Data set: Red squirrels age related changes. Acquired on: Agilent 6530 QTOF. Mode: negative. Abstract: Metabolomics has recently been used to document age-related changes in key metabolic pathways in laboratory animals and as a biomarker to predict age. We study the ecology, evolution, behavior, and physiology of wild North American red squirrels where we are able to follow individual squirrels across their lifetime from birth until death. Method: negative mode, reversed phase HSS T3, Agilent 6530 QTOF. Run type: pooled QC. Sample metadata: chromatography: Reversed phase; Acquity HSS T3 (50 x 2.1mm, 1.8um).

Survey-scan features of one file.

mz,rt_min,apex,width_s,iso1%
134.892,18.25,2.3e3,34,-
361.187,18.26,1.8e3,7,-
491.230,18.27,1.5e3,4,-
493.243,18.28,1.3e3,6,37
339.103,18.29,4.8e3,5,23
285.127,18.29,3.5e3,17,-
344.655,18.29,1.4e3,34,-
213.149,18.30,7.7e3,5,17
333.207,18.30,2.7e3,6,27
134.889,18.31,2.2e3,5,-
146.936,18.31,1.4e3,25,-
419.231,18.32,1.3e3,5,-
498.290,18.34,7.2e3,9,32
201.889,18.34,1.6e3,14,-
511.258,18.34,1.4e3,5,-
637.359,18.34,2.1e3,5,43
651.339,18.34,2.1e3,8,38
242.947,18.34,1.7e3,21,-
253.180,18.35,1.3e3,5,-
541.338,18.37,3.2e3,4,38
190.928,18.37,1.8e3,32,-
134.865,18.38,1.6e3,3,-
311.222,18.38,1.2e3,6,-
325.202,18.39,2.7e3,5,28
134.893,18.39,2.6e3,9,-
650.140,18.39,1.6e3,6,-
671.293,18.39,5.8e3,12,38
682.150,18.40,1.7e3,6,45
509.274,18.41,1.4e3,5,38
173.926,18.42,1.5e3,54,-
134.889,18.43,2.4e3,5,-
285.206,18.44,2.3e3,5,-
134.865,18.46,1.7e3,10,-
690.317,18.47,6.0e3,43,-
477.250,18.49,5.9e3,5,31
345.188,18.50,1.7e3,5,19
627.374,18.51,2.3e3,5,-
691.320,18.52,2.6e3,44,37
361.189,18.52,2.3e3,8,-
224.062,18.52,1.5e3,7,-
267.117,18.54,1.5e3,3,-
561.233,18.54,5.0e3,5,39
491.225,18.54,3.7e3,5,28
402.286,18.55,3.4e3,5,20
573.245,18.55,2.1e3,13,-
317.965,18.55,1.5e3,6,-
583.276,18.56,7.1e3,11,-
300.200,18.56,3.9e3,4,23
333.205,18.56,2.7e3,3,-
651.261,18.56,1.3e3,5,-
162.839,18.57,4.1e3,16,-
504.193,18.57,2.9e3,6,-
574.242,18.57,2.5e3,12,40
436.388,18.57,1.7e3,5,-
493.163,18.58,4.2e3,6,-
459.202,18.58,3.3e3,5,25
571.177,18.58,2.0e3,6,-
153.869,18.58,1.3e3,13,-
871.413,18.59,9.0e3,4,57
972.476,18.59,5.7e3,5,61
535.128,18.59,3.2e3,5,40
584.274,18.59,2.5e3,12,26
950.495,18.59,2.0e3,5,60
893.396,18.59,1.8e3,4,62
201.889,18.59,1.8e3,51,-
495.161,18.59,1.6e3,5,33
565.159,18.59,1.5e3,6,-
413.218,18.59,1.5e3,5,-
449.175,18.59,1.4e3,5,-
644.242,18.59,2.7e3,12,46
134.893,18.59,2.5e3,20,-
136.892,18.59,1.5e3,13,-
572.243,18.60,6.3e3,12,-
160.841,18.60,4.2e3,18,-
650.259,18.60,3.9e3,12,-
409.186,18.60,2.9e3,6,28
229.181,18.60,1.7e3,5,-
197.808,18.60,1.5e3,9,-
259.816,18.61,1.3e3,27,-
164.836,18.61,1.3e3,17,-
640.230,18.62,1.8e3,14,40
614.210,18.62,1.5e3,11,43
267.113,18.63,2.8e3,6,-
265.852,18.63,1.9e3,55,-
637.358,18.63,1.9e3,5,40
645.237,18.63,1.4e3,12,-
235.858,18.63,1.4e3,33,-
255.822,18.64,3.5e3,67,-
267.848,18.64,1.5e3,65,-
233.862,18.64,1.9e3,40,-
221.843,18.64,1.6e3,34,-
125.873,18.64,1.5e3,56,-
651.335,18.65,4.2e3,5,35
217.865,18.65,1.9e3,43,-
257.819,18.66,3.3e3,56,-
215.869,18.67,2.7e3,69,-
219.847,18.67,2.4e3,57,-
209.833,18.68,1.5e3,40,-
279.866,18.69,1.8e3,70,-
313.238,18.70,1.5e3,5,-
203.885,18.70,1.4e3,34,-
187.874,18.70,1.3e3,30,-
205.840,18.71,4.7e3,72,-
281.864,18.71,1.2e3,36,-
493.246,18.72,1.3e3,9,-
279.869,18.74,1.4e3,6,-
419.230,18.74,1.5e3,5,-
345.192,18.75,2.6e3,5,24
475.284,18.75,2.0e3,5,-
242.950,18.75,1.6e3,10,-
541.338,18.76,2.7e3,4,42
504.252,18.76,1.3e3,9,-
136.893,18.76,1.2e3,13,-
468.276,18.77,2.0e3,7,-
321.077,18.78,4.9e3,5,17
233.862,18.78,1.7e3,14,-
207.836,18.79,4.6e3,71,-
695.290,18.79,1.8e3,10,47
513.271,18.80,1.7e3,4,-
269.839,18.81,2.0e3,31,-
497.275,18.82,5.4e3,5,44
271.835,18.82,1.8e3,44,-
495.260,18.84,1.3e3,7,-
343.248,18.84,1.3e3,7,-
327.217,18.85,2.4e3,7,32
351.218,18.85,1.4e3,4,20
239.165,18.85,1.3e3,5,-
411.203,18.86,2.7e3,5,32
475.287,18.86,1.9e3,5,40
333.206,18.88,2.2e3,4,32
627.375,18.89,3.7e3,5,43
163.897,18.90,2.4e3,79,-
635.342,18.93,1.7e3,7,-
242.946,18.94,1.8e3,37,-
213.150,18.95,1.9e3,6,-
221.843,18.95,1.3e3,29,-
257.177,18.97,1.3e3,5,-
331.249,18.98,2.8e3,5,27
211.170,18.99,3.0e3,6,16
646.341,18.99,1.5e3,6,31
255.160,19.00,5.8e3,5,17
134.865,19.00,1.4e3,12,-
329.233,19.01,4.8e3,6,21
266.103,19.02,2.3e3,6,-
475.285,19.02,1.8e3,4,37
221.946,19.05,3.2e3,431,-
351.252,19.06,2.1e3,4,30
531.310,19.07,4.8e3,5,33
515.234,19.07,3.0e3,4,-
241.179,19.07,1.3e3,10,-
627.286,19.08,1.6e3,4,-
532.310,19.08,1.6e3,6,-
413.219,19.10,7.9e3,5,25
331.247,19.10,1.4e3,5,-
136.893,19.10,1.4e3,17,-
399.203,19.15,3.0e3,7,22
495.259,19.15,1.3e3,7,48
433.243,19.15,1.4e3,4,-
509.275,19.16,1.6e3,7,46
269.839,19.16,1.6e3,18,-
628.313,19.16,1.5e3,5,-
233.861,19.18,1.8e3,17,-
452.300,19.19,1.3e3,5,-
395.207,19.20,4.6e3,6,23
610.266,19.20,2.1e3,5,41
102.956,19.21,2.3e3,101,-
387.287,19.22,2.4e3,5,-
335.223,19.22,1.9e3,6,-
265.852,19.22,1.4e3,23,-
493.244,19.25,2.7e3,5,26
329.233,19.27,8.1e3,5,21
657.314,19.27,3.2e3,8,50
439.194,19.29,1.6e3,5,37
239.068,19.30,2.8e3,5,-
435.203,19.30,2.3e3,6,31
134.864,19.30,1.4e3,11,-
333.206,19.30,1.4e3,9,-
315.196,19.31,1.3e3,6,-
331.247,19.34,1.3e3,5,-
335.222,19.35,1.6e3,6,-
257.176,19.36,4.8e3,5,17
445.246,19.36,1.6e3,6,-
242.949,19.37,1.4e3,9,-
471.243,19.39,3.2e3,20,-
452.277,19.39,2.4e3,6,33
484.288,19.40,2.3e3,6,33
567.175,19.41,1.7e3,6,45
854.526,19.41,1.6e3,4,53
537.144,19.42,3.0e3,5,37
897.424,19.42,1.7e3,4,45
438.405,19.42,1.6e3,4,-
400.207,19.42,1.3e3,9,-
875.444,19.43,6.6e3,4,50
495.178,19.43,4.4e3,5,26
573.192,19.43,2.5e3,5,32
563.164,19.43,1.4e3,5,31
134.891,19.44,2.5e3,3,-
241.179,19.44,1.6e3,6,-
399.202,19.45,4.7e3,9,-
551.321,19.46,2.7e3,5,-
